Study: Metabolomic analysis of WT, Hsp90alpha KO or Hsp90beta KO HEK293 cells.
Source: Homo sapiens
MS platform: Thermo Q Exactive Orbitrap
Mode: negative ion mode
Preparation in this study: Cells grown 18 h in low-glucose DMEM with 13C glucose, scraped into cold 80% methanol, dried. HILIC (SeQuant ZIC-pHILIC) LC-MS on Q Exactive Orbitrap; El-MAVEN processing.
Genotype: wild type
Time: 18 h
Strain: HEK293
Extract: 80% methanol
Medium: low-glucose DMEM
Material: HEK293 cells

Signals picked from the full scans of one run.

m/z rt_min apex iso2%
366.064 13.14 4.3e4 -
540.054 13.14 4.2e4 -
312.965 13.16 8.8e4 -
212.981 13.16 8.6e4 -
266.982 13.16 6.4e4 -
119.030 13.16 5.3e4 -
213.150 13.16 5.0e4 -
139.999 13.16 4.2e4 -
301.475 13.18 2.6e5 -
363.020 13.18 2.5e5 -
356.999 13.18 1.9e5 -
252.993 13.18 1.3e5 -
281.464 13.18 1.2e5 -
560.167 13.18 1.1e5 -
606.978 13.18 9.3e4 -
264.039 13.18 8.2e4 -
460.996 13.18 7.0e4 -
286.478 13.18 6.9e4 -
202.987 13.18 6.9e4 -
262.032 13.18 5.3e4 -
314.972 13.18 5.1e4 -
181.025 13.18 4.5e4 -
320.452 13.18 4.4e4 -
254.999 13.20 2.3e5 -
516.973 13.20 1.4e5 -
723.931 13.20 1.4e5 -
141.019 13.20 1.0e5 -
303.983 13.20 7.7e4 -
174.992 13.20 6.1e4 -
291.005 13.20 5.6e4 -
140.994 13.20 4.8e4 -
111.045 13.20 3.7e4 -
168.067 13.20 3.6e4 -
192.958 13.20 3.6e4 -
128.018 13.20 3.3e4 -
169.098 13.20 3.3e4 -
295.994 13.22 2.8e5 -
429.032 13.22 2.8e5 -
312.464 13.22 2.4e5 -
264.474 13.22 2.3e5 -
592.999 13.22 1.6e5 -
430.035 13.22 1.5e5 -
159.103 13.22 7.5e4 -
316.026 13.22 6.0e4 -
524.962 13.22 5.6e4 -
117.075 13.22 4.8e4 -
306.753 13.22 4.7e4 -
772.050 13.22 3.7e4 -
606.077 13.22 3.4e4 -
294.485 13.24 1.6e5 -
264.981 13.24 1.5e5 -
536.069 13.24 1.2e5 -
294.991 13.24 9.4e4 -
126.500 13.24 8.6e4 -
253.996 13.24 7.5e4 -
519.481 13.24 7.0e4 -
165.019 13.24 6.6e4 -
517.974 13.24 6.3e4 -
335.076 13.24 6.3e4 -
282.462 13.24 6.3e4 -
641.918 13.24 6.0e4 -
253.983 13.24 5.7e4 -
301.976 13.24 5.4e4 -
227.087 13.24 5.2e4 -
532.987 13.24 5.1e4 -
80.975 13.24 4.7e4 -
239.060 13.24 4.1e4 -
626.955 13.24 3.7e4 -
203.023 13.24 3.7e4 -
527.971 13.26 2.1e5 -
130.061 13.26 6.3e4 -
349.054 13.26 5.3e4 -
505.936 13.26 5.1e4 -
739.899 13.26 4.9e4 -
607.981 13.26 4.5e4 -
320.075 13.26 4.4e4 -
307.151 13.26 3.9e4 -
250.973 13.26 3.6e4 -
295.492 13.28 7.5e4 -
96.967 13.28 6.4e4 -
221.067 13.30 1.3e5 -
194.900 13.30 5.2e4 -
565.964 13.30 4.5e4 -
95.976 13.30 4.3e4 -
220.887 13.30 3.8e4 -
128.030 13.30 3.8e4 -
625.954 13.32 2.5e5 -
149.061 13.32 4.1e4 -
253.217 13.32 4.0e4 -
116.940 13.32 3.9e4 -
192.042 13.32 3.2e4 -
124.052 13.32 3.2e4 -
156.912 13.34 8.1e4 -
143.046 13.34 7.3e4 -
135.051 13.34 7.0e4 -
630.970 13.34 6.6e4 -
488.112 13.34 6.0e4 -
199.134 13.34 5.4e4 -
910.010 13.34 5.4e4 -
112.529 13.34 4.5e4 -
